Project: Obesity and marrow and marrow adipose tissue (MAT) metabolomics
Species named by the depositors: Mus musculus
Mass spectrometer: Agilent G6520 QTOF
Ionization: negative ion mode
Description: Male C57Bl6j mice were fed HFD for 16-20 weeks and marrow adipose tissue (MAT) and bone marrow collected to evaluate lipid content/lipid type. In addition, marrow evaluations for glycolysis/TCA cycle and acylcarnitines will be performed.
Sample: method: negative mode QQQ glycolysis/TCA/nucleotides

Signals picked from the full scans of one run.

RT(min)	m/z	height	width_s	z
20.04	130.087	4.4e2	15	-
20.04	332.918	4.1e2	28	-
20.06	474.262	5.2e2	7	-
20.06	514.298	4.5e2	31	-
20.08	344.000	8.4e2	6	-
20.08	92.928	8.2e2	11	-
20.08	418.233	7.1e2	5	-
20.08	440.876	6.9e2	23	-
20.08	110.900	4.4e2	7	-
20.09	471.945	8.4e2	8	-
20.09	259.929	8.3e2	24	-
20.09	504.293	8.3e2	9	-
20.09	108.902	5.7e2	8	-
20.09	248.047	5.4e2	13	-
20.09	527.284	3.9e2	11	-
20.09	388.131	3.8e2	36	-
20.11	486.260	5.6e2	15	-
20.11	403.001	4.7e2	15	-
20.16	256.239	7.6e2	6	-
20.16	419.214	6.4e2	31	-
20.16	671.342	5.1e2	13	-
20.16	235.924	4.2e2	10	-
20.16	141.016	3.9e2	11	-
20.16	471.256	3.8e2	16	-
20.17	348.878	9.1e2	31	-
20.17	290.907	6.6e2	13	-
20.17	456.833	5.0e2	33	-
20.17	544.313	3.9e2	10	-
20.19	505.281	9.1e2	21	-
20.19	635.362	7.8e2	15	-
20.19	446.240	7.6e2	34	-
20.19	194.908	6.4e2	9	-
20.19	176.048	5.2e2	8	-
20.19	506.292	4.4e2	8	-
20.21	345.090	7.9e2	15	-
20.21	499.279	5.5e2	10	-
20.22	472.252	7.2e2	28	-
20.22	168.989	5.2e2	11	-
20.22	119.036	5.0e2	19	-
20.22	665.339	4.0e2	9	-
20.24	130.087	4.3e2	11	-
20.26	530.327	8.9e2	8	-
20.26	337.899	8.5e2	31	-
20.26	249.114	8.4e2	35	-
20.26	418.226	7.4e2	12	-
20.26	274.052	6.9e2	7	-
20.26	260.924	4.6e2	6	-
20.27	327.015	7.9e2	12	-
20.27	380.906	4.5e2	19	-
20.29	471.944	4.8e2	6	-
20.31	456.835	5.1e2	13	-
20.31	253.023	4.1e2	12	-
20.32	474.845	9.0e2	100	-
20.32	250.975	4.2e2	17	-
20.34	471.263	4.1e2	24	-
20.36	460.243	5.2e2	11	-
20.37	367.886	6.8e2	20	-
20.39	532.318	6.6e2	51	-
20.39	444.866	4.8e2	23	-
20.39	214.914	4.8e2	28	-
20.41	418.228	8.5e2	37	-
20.41	477.270	6.9e2	13	-
20.41	447.263	4.5e2	19	-
20.41	297.823	3.8e2	9	-
20.42	256.236	8.2e2	32	-
20.42	313.908	6.8e2	62	-
20.42	445.243	5.4e2	17	-
20.42	637.348	5.2e2	6	-
20.42	514.301	4.6e2	8	-
20.42	276.933	4.4e2	8	-
20.44	411.078	9.0e2	10	-
20.44	377.993	8.0e2	12	-
20.44	434.295	5.3e2	14	-
20.44	176.046	4.5e2	18	-
20.44	197.961	4.0e2	10	-
20.46	417.099	8.7e2	10	-
20.46	284.270	8.5e2	23	-
20.46	196.036	8.2e2	7	-
20.46	450.952	7.2e2	10	-
20.46	673.339	5.2e2	14	-
20.46	379.991	4.2e2	8	-
20.46	156.946	4.0e2	9	-
20.46	390.254	4.0e2	9	-
20.47	517.287	8.4e2	9	-
20.47	293.997	8.4e2	9	-
20.47	499.279	7.0e2	20	-
20.47	116.069	6.9e2	15	-
20.47	419.222	5.5e2	8	-
20.47	130.087	4.6e2	15	-
20.49	179.030	9.1e2	7	-
20.49	134.036	8.1e2	9	-
20.49	446.240	7.9e2	17	-
20.49	491.268	6.0e2	37	-
20.49	300.020	4.8e2	9	-
20.51	371.975	9.1e2	12	-
20.51	490.281	8.9e2	28	-
20.51	635.359	8.3e2	64	-
20.51	291.091	6.7e2	27	-
20.51	579.327	6.1e2	6	-
20.51	430.838	5.8e2	13	-
20.51	136.937	5.3e2	46	-
20.51	199.042	5.1e2	6	-
20.51	309.106	4.4e2	8	-
20.52	155.946	6.1e2	25	-
20.54	274.053	5.5e2	28	-
20.54	402.995	5.3e2	5	-
20.54	456.970	4.6e2	10	-
20.56	260.922	4.8e2	16	-
20.57	256.239	8.5e2	53	-
20.57	579.331	4.7e2	14	-
20.59	449.293	5.8e2	15	-
20.59	345.088	5.5e2	5	-
20.61	257.932	9.0e2	29	-
20.61	168.989	8.2e2	10	-
20.62	398.862	6.0e2	16	-
20.62	250.978	6.0e2	7	-
20.62	306.077	5.5e2	26	-
20.62	313.906	5.3e2	10	-
20.62	440.871	5.1e2	25	-
20.62	727.355	4.0e2	8	-
20.64	172.832	8.9e2	11	-
20.64	395.870	6.7e2	8	-
20.64	528.296	4.7e2	8	-
20.64	380.908	4.2e2	14	-
20.66	473.271	7.8e2	16	-
20.66	485.267	6.0e2	33	-
20.66	211.933	4.5e2	9	-
20.67	327.021	6.3e2	7	-
20.67	456.836	4.2e2	5	-
20.67	527.286	4.0e2	5	-
20.67	516.291	3.9e2	8	-
20.69	517.279	8.0e2	11	-
20.69	259.928	5.6e2	12	-
20.69	673.335	5.1e2	22	-
20.71	199.806	8.4e2	33	-
20.74	259.924	7.8e2	24	-
20.74	276.931	4.5e2	11	-
20.75	473.264	6.3e2	4	-
20.75	464.265	6.0e2	24	-
20.75	294.993	5.2e2	11	-
20.75	472.248	4.9e2	19	-
20.75	345.093	4.0e2	6	-
20.77	371.871	6.5e2	26	-
20.77	156.945	5.2e2	10	-
20.77	233.061	4.9e2	14	-
20.77	372.871	4.9e2	8	-
20.77	445.239	4.0e2	9	-
20.79	532.316	6.0e2	13	-
20.79	408.279	4.8e2	12	-
20.79	260.921	4.5e2	7	-
20.80	313.911	5.3e2	10	-
20.80	502.278	4.5e2	9	-
20.80	546.319	3.8e2	4	-
20.82	306.074	4.2e2	6	-
20.82	248.044	3.8e2	17	-
20.84	474.261	3.9e2	7	-
20.85	198.956	8.9e2	31	-
20.85	332.916	5.1e2	18	-
20.87	446.243	5.1e2	13	-
20.87	194.907	4.7e2	17	-
20.87	663.336	4.5e2	21	-
20.87	460.233	4.0e2	11	-
20.89	313.904	5.6e2	9	-
20.89	456.835	5.2e2	7	-
20.89	475.274	3.9e2	9	-
20.90	368.884	4.2e2	4	-
20.90	514.295	4.2e2	10	-
20.92	442.864	6.5e2	7	-
20.94	136.936	5.9e2	18	-
20.94	447.275	4.4e2	5	-
20.95	446.236	4.9e2	20	-
20.95	395.873	4.0e2	11	-
20.97	372.975	7.0e2	9	-
20.97	434.299	4.5e2	18	-
20.97	119.029	3.9e2	8	-
20.99	517.284	6.2e2	23	-
21.00	314.906	9.0e2	62	-
21.00	330.924	8.9e2	36	-
21.00	499.283	5.7e2	26	-
21.00	546.317	5.0e2	16	-
21.00	475.843	4.2e2	7	-
21.02	348.874	8.5e2	32	-
21.02	290.909	8.3e2	69	-
21.02	345.089	6.8e2	16	-
21.02	235.924	6.1e2	10	-
21.02	440.879	5.6e2	11	-
21.02	367.885	5.5e2	10	-
21.02	233.062	5.2e2	13	-
21.02	445.237	5.1e2	11	-
21.02	444.870	5.0e2	4	-
21.02	343.998	4.7e2	12	-
21.02	390.255	4.7e2	7	-
21.02	420.220	4.6e2	30	-
21.02	535.812	4.3e2	8	-
21.04	372.867	8.7e2	89	-
21.04	327.017	8.6e2	48	-
21.04	486.256	7.6e2	19	-
21.04	398.864	6.1e2	52	-
21.04	472.254	5.5e2	8	-
21.04	279.236	5.0e2	5	-
